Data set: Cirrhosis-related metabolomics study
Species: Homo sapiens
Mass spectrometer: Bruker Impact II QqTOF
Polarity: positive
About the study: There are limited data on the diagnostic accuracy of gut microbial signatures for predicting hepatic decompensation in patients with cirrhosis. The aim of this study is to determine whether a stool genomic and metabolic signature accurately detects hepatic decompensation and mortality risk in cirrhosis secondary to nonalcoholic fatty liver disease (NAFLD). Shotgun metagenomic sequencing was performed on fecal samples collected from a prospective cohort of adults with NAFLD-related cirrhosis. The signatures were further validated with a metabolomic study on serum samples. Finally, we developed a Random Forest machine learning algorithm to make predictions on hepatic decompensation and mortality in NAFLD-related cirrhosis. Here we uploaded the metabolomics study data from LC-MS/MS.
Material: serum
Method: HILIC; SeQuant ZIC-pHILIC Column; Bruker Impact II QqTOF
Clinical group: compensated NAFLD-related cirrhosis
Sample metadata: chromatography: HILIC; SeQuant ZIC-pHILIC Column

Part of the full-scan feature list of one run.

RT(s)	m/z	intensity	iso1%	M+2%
225	113.064	1.4e3	-	-
225	745.332	1.4e3	-	-
225	702.167	1.2e3	-	-
225	803.767	1.1e3	-	-
225	901.636	9.1e2	-	-
228	271.173	2.2e3	-	-
228	789.155	1.2e3	-	-
228	721.713	1.2e3	-	-
228	713.308	1.1e3	-	-
228	815.173	1.0e3	-	-
228	710.107	9.3e2	-	-
228	695.899	8.7e2	-	-
231	716.508	2.2e3	-	-
231	191.170	1.9e3	-	-
231	754.338	1.7e3	-	-
231	689.493	1.4e3	-	-
231	736.127	1.2e3	-	-
231	776.956	1.2e3	-	-
231	797.368	1.1e3	-	-
231	716.312	1.1e3	-	-
231	775.548	1.1e3	-	-
231	785.760	1.0e3	-	-
231	745.717	9.7e2	-	-
231	780.761	9.5e2	-	-
231	631.250	8.4e2	-	-
231	740.129	8.3e2	-	-
231	682.987	8.3e2	-	-
234	443.153	2.2e3	-	-
234	759.743	1.9e3	-	-
234	731.517	1.8e3	-	-
234	777.155	1.4e3	-	-
234	347.211	1.3e3	-	-
234	728.119	1.3e3	-	-
234	621.313	1.2e3	-	-
234	466.323	1.2e3	-	-
234	763.340	1.2e3	-	-
234	809.968	1.2e3	-	-
234	342.220	1.1e3	-	-
234	670.477	1.1e3	-	-
234	864.612	1.1e3	-	-
234	775.146	1.0e3	-	-
234	660.472	9.1e2	-	-
237	131.123	2.2e3	-	-
237	797.969	1.8e3	-	-
237	757.538	1.7e3	-	-
237	516.324	1.7e3	-	-
237	820.987	1.3e3	-	-
237	692.331	1.3e3	-	-
237	518.341	1.2e3	-	-
237	873.615	1.0e3	-	-
237	743.692	1.0e3	-	-
240	248.156	2.6e3	-	-
240	751.336	1.8e3	-	-
240	762.943	1.8e3	-	-
240	527.277	1.6e3	-	-
240	135.086	1.5e3	-	-
240	728.519	1.5e3	-	-
240	791.563	1.5e3	-	-
240	807.171	1.4e3	-	-
240	711.842	1.4e3	-	-
240	174.120	1.4e3	-	-
240	818.776	1.3e3	-	-
240	163.082	1.2e3	-	-
240	836.091	1.2e3	-	-
240	706.508	1.0e3	-	-
240	871.015	9.8e2	-	-
243	806.771	2.1e3	-	-
243	800.774	1.9e3	-	-
243	812.380	1.7e3	-	-
243	786.157	1.7e3	-	-
243	791.963	1.6e3	-	-
243	757.339	1.5e3	-	-
243	838.795	1.5e3	-	-
243	826.988	1.5e3	-	-
243	788.764	1.4e3	-	-
243	856.607	1.3e3	-	-
243	689.992	1.1e3	168	-
243	699.668	1.1e3	-	-
243	879.823	1.0e3	-	-
243	729.185	8.8e2	-	-
243	707.171	8.2e2	-	-
246	188.134	2.2e3	-	-
246	124.056	2.2e3	-	-
246	803.971	2.0e3	-	-
246	777.356	2.0e3	-	-
246	786.358	2.0e3	-	-
246	281.167	1.9e3	-	-
246	824.383	1.9e3	-	-
246	771.751	1.8e3	-	-
246	800.967	1.8e3	-	-
246	794.965	1.8e3	-	-
246	757.140	1.8e3	-	-
246	797.770	1.7e3	-	-
246	785.959	1.7e3	-	-
246	832.990	1.6e3	-	-
246	783.158	1.6e3	-	-
246	830.186	1.6e3	-	-
246	314.132	1.6e3	-	-
246	766.143	1.5e3	-	-
246	798.366	1.5e3	-	-
246	801.369	1.5e3	-	-
246	765.945	1.4e3	-	-
246	830.387	1.4e3	-	-
246	733.924	1.4e3	-	-
246	733.689	1.4e3	-	-
246	699.498	1.3e3	88	-
246	754.736	1.3e3	-	-
246	891.627	1.3e3	-	-
246	748.034	1.2e3	-	-
246	772.345	1.2e3	-	-
246	823.787	1.2e3	-	-
246	850.201	1.2e3	-	-
246	883.621	1.2e3	-	-
246	745.705	1.1e3	-	-
246	941.666	1.1e3	-	-
246	155.112	1.1e3	-	-
246	783.954	1.1e3	-	-
246	679.988	1.1e3	-	-
246	916.148	9.3e2	-	-
246	798.289	9.1e2	-	-
246	885.422	7.7e2	-	-
249	459.267	2.2e3	-	-
249	789.162	2.0e3	-	-
249	230.091	1.9e3	-	-
249	748.335	1.9e3	-	-
249	797.761	1.8e3	-	-
249	879.619	1.8e3	-	-
249	804.172	1.8e3	-	-
249	800.569	1.8e3	-	-
249	829.586	1.7e3	81	-
249	821.382	1.5e3	-	-
249	782.960	1.4e3	-	-
249	815.777	1.4e3	-	-
249	818.182	1.4e3	-	-
249	868.614	1.4e3	-	-
249	769.147	1.3e3	-	-
249	713.508	1.3e3	-	-
249	714.509	1.3e3	-	-
249	769.346	1.3e3	-	-
249	847.998	1.2e3	-	-
249	726.352	1.2e3	-	-
249	792.763	1.2e3	-	-
249	859.400	1.2e3	-	-
249	694.665	1.2e3	-	-
249	753.370	1.2e3	-	-
249	838.401	1.2e3	-	-
249	809.179	1.2e3	-	-
249	897.631	1.2e3	-	-
249	742.926	1.2e3	-	-
249	692.163	1.1e3	-	-
249	806.173	1.1e3	-	-
249	841.400	1.1e3	-	-
249	702.496	9.8e2	-	-
249	817.581	9.7e2	-	-
252	792.162	1.9e3	-	-
252	844.798	1.6e3	-	-
252	829.989	1.6e3	-	-
252	850.403	1.6e3	-	-
252	763.348	1.6e3	-	-
252	826.586	1.5e3	-	-
252	844.603	1.4e3	-	-
252	704.335	1.4e3	85	-
252	920.651	1.3e3	-	-
252	786.756	1.3e3	-	-
252	876.822	1.3e3	-	-
252	714.343	1.3e3	-	-
252	745.732	1.3e3	-	-
252	856.403	1.3e3	-	-
252	727.914	1.2e3	-	-
252	862.408	1.2e3	-	-
252	812.180	1.2e3	-	-
252	731.121	1.2e3	-	-
252	853.205	1.2e3	-	-
252	712.008	1.2e3	-	-
252	870.821	1.1e3	-	-
252	867.814	1.1e3	-	-
252	923.655	1.0e3	-	-
252	814.570	1.0e3	-	-
252	716.337	8.0e2	-	-
255	798.167	2.0e3	-	-
255	780.157	1.8e3	-	-
255	803.772	1.7e3	-	-
255	750.934	1.6e3	-	-
255	821.782	1.5e3	-	-
255	803.371	1.5e3	-	-
255	876.615	1.5e3	-	-
255	795.166	1.5e3	-	-
255	836.391	1.5e3	-	-
255	847.803	1.5e3	-	-
255	905.634	1.4e3	-	-
255	842.194	1.4e3	-	-
255	756.740	1.4e3	-	-
255	865.014	1.4e3	-	-
255	835.993	1.4e3	-	-
255	779.958	1.4e3	-	-
255	800.373	1.4e3	-	-
255	777.953	1.4e3	-	-
255	844.999	1.3e3	-	-
255	923.646	1.3e3	-	-
255	870.615	1.3e3	-	-
255	873.818	1.3e3	-	-
255	774.949	1.3e3	-	-
255	845.196	1.3e3	-	-
255	723.513	1.2e3	-	-
255	710.506	1.2e3	-	-
255	810.173	1.2e3	-	-
255	722.316	1.2e3	-	-
255	820.786	1.1e3	-	-
255	868.215	1.1e3	-	-
255	787.610	1.1e3	-	-
255	709.172	1.1e3	-	-
255	725.515	1.1e3	-	-
255	856.806	1.1e3	-	-
255	888.225	9.9e2	-	-
255	864.810	9.9e2	-	-
258	832.794	2.1e3	-	-
258	835.595	2.1e3	-	-
258	789.361	2.0e3	-	-
258	815.380	1.9e3	-	-
258	812.776	1.9e3	-	-
258	780.356	1.8e3	-	-
258	765.745	1.8e3	-	-
258	847.599	1.8e3	-	-
258	800.768	1.8e3	-	-
258	833.188	1.8e3	-	-
258	806.971	1.8e3	-	-
258	780.750	1.8e3	-	-
258	777.753	1.7e3	-	-
258	827.186	1.7e3	-	-
258	809.376	1.7e3	-	-
258	783.754	1.7e3	-	-
258	795.363	1.6e3	-	-
258	801.169	1.6e3	-	-
258	774.354	1.6e3	-	-
258	827.386	1.6e3	-	-
258	774.753	1.6e3	-	-
258	836.191	1.6e3	-	-
258	791.765	1.5e3	-	-
258	771.949	1.5e3	-	-
258	792.363	1.4e3	-	-
258	835.798	1.4e3	-	-
258	728.685	1.4e3	74	-
258	742.328	1.4e3	-	-
258	806.376	1.4e3	-	-
258	908.643	1.4e3	-	-
258	817.980	1.3e3	76	-
258	815.178	1.3e3	-	-
258	807.567	1.3e3	-	-
258	789.758	1.3e3	-	-
258	847.403	1.3e3	-	-
258	772.147	1.3e3	-	-
258	844.595	1.3e3	-	-
258	739.927	1.3e3	-	-
258	859.412	1.3e3	-	-
258	859.006	1.2e3	-	-
258	839.589	1.2e3	-	-
258	766.545	1.2e3	-	-
258	858.604	1.2e3	-	-
258	719.109	1.2e3	-	-
258	859.209	1.2e3	-	-
258	853.002	1.2e3	-	-
258	728.319	1.1e3	-	-
258	824.783	1.1e3	-	-
258	734.321	1.1e3	-	-
258	701.836	1.1e3	-	-
258	741.197	1.1e3	-	-
258	739.027	1.1e3	-	-
258	799.566	9.8e2	-	-
258	734.120	9.2e2	-	-
258	820.584	8.6e2	-	-
261	809.775	2.1e3	-	-
261	783.357	2.1e3	-	-
261	760.339	2.0e3	-	-
261	786.556	2.0e3	-	-
261	823.984	1.9e3	-	-
261	716.513	1.9e3	-	-
261	763.140	1.8e3	-	-
261	788.962	1.8e3	-	-
261	829.785	1.7e3	-	-
261	824.185	1.7e3	-	-
261	841.596	1.6e3	-	-
261	794.766	1.6e3	-	-
261	821.184	1.6e3	-	-
261	753.940	1.5e3	-	-
261	736.026	1.5e3	84	-
261	856.210	1.5e3	-	-
261	818.382	1.5e3	-	-
261	745.929	1.5e3	-	-
261	841.993	1.5e3	-	-
261	804.368	1.4e3	-	-
261	859.606	1.4e3	-	-
261	801.566	1.4e3	-	-
261	746.028	1.4e3	-	-
261	841.799	1.4e3	-	-
261	748.731	1.4e3	-	-
261	894.631	1.4e3	-	-
261	826.790	1.3e3	-	-
261	827.586	1.3e3	-	-
261	685.156	1.3e3	-	-
261	753.034	1.3e3	-	-
261	687.323	1.3e3	-	-
261	851.000	1.3e3	-	-
261	850.802	1.3e3	-	-
261	780.953	1.3e3	-	-
261	714.177	1.3e3	-	-
261	753.734	1.2e3	-	-
261	815.971	1.2e3	-	-
261	844.399	1.2e3	-	-
261	694.497	1.2e3	105	-
261	733.853	1.2e3	-	-
261	778.152	1.2e3	-	-
261	682.487	1.0e3	-	-
261	748.697	1.0e3	-	-
261	814.982	9.7e2	-	-
264	570.365	2.5e3	-	-
264	125.076	1.8e3	-	-
264	768.946	1.6e3	-	-
264	809.973	1.6e3	-	-
264	402.243	1.5e3	-	-
264	719.314	1.4e3	-	-
264	736.187	1.4e3	-	-
264	838.993	1.4e3	-	-
264	692.494	1.4e3	-	-
264	812.978	1.3e3	-	-
264	707.004	1.3e3	-	-
264	945.662	1.1e3	-	-
264	711.679	1.1e3	114	-
264	839.393	1.1e3	-	-
264	862.206	1.0e3	-	-
264	722.515	1.0e3	-	-
264	877.020	9.4e2	-	-
267	721.516	1.8e3	71	-
267	548.378	1.3e3	-	-
267	719.340	1.2e3	-	-
267	714.012	1.2e3	-	-
267	723.847	1.1e3	-	-
267	694.992	8.6e2	-	-
267	682.654	7.9e2	-	-
270	518.334	2.5e3	-	-
270	482.331	2.1e3	41	-
270	709.499	1.4e3	-	-
270	989.669	1.3e3	-	-
270	862.011	7.6e2	-	-
270	810.583	6.9e2	-	-
273	358.215	1.6e3	-	-
273	689.828	7.0e2	-	-
276	704.664	1.1e3	-	-
276	623.325	8.3e2	-	-
276	672.981	6.7e2	-	-
278	267.152	1.8e3	-	-
278	638.341	8.2e2	-	-
278	795.169	7.3e2	-	-
281	621.313	2.0e3	41	-
281	599.330	8.3e2	-	-
281	721.360	7.5e2	-	-
284	130.070	2.0e3	-	-
284	314.188	1.6e3	-	-
284	597.312	1.4e3	-	-
284	880.607	1.1e3	-	-
284	415.219	1.0e3	-	-
284	135.106	9.9e2	-	-
284	431.235	9.3e2	-	-
284	687.660	7.8e2	-	-
284	904.601	7.7e2	-	-
284	579.304	7.7e2	-	-
284	459.267	7.3e2	-	-
287	86.100	1.2e3	-	-
287	184.067	9.1e2	-	-
287	603.304	8.0e2	-	-
290	139.081	2.3e3	-	-
290	193.113	1.3e3	-	-
290	223.176	9.2e2	-	-
290	777.746	9.2e2	-	-
290	107.054	8.7e2	-	-
290	245.146	7.6e2	-	-
290	297.160	7.1e2	-	-
293	121.069	2.5e3	-	-
293	583.262	1.1e3	-	-
293	469.322	9.5e2	-	-
293	334.178	7.9e2	-	-
296	171.107	2.2e3	-	-
296	114.096	1.0e3	-	-
296	717.343	6.4e2	-	-
296	894.621	6.0e2	-	-
299	432.319	1.6e3	-	-
299	765.534	1.3e3	-	-
299	547.315	1.3e3	-	-
299	585.278	1.0e3	-	-
299	516.322	9.7e2	-	-
299	187.102	9.6e2	-	-
299	233.102	9.6e2	-	-
299	142.092	9.4e2	-	-
299	432.244	8.4e2	-	-
299	743.857	8.3e2	-	-
299	246.213	7.0e2	-	-
302	160.102	2.5e3	-	-
302	649.260	1.8e3	-	-
302	634.268	1.4e3	-	-
302	547.310	1.1e3	-	-
302	72.085	1.0e3	-	-
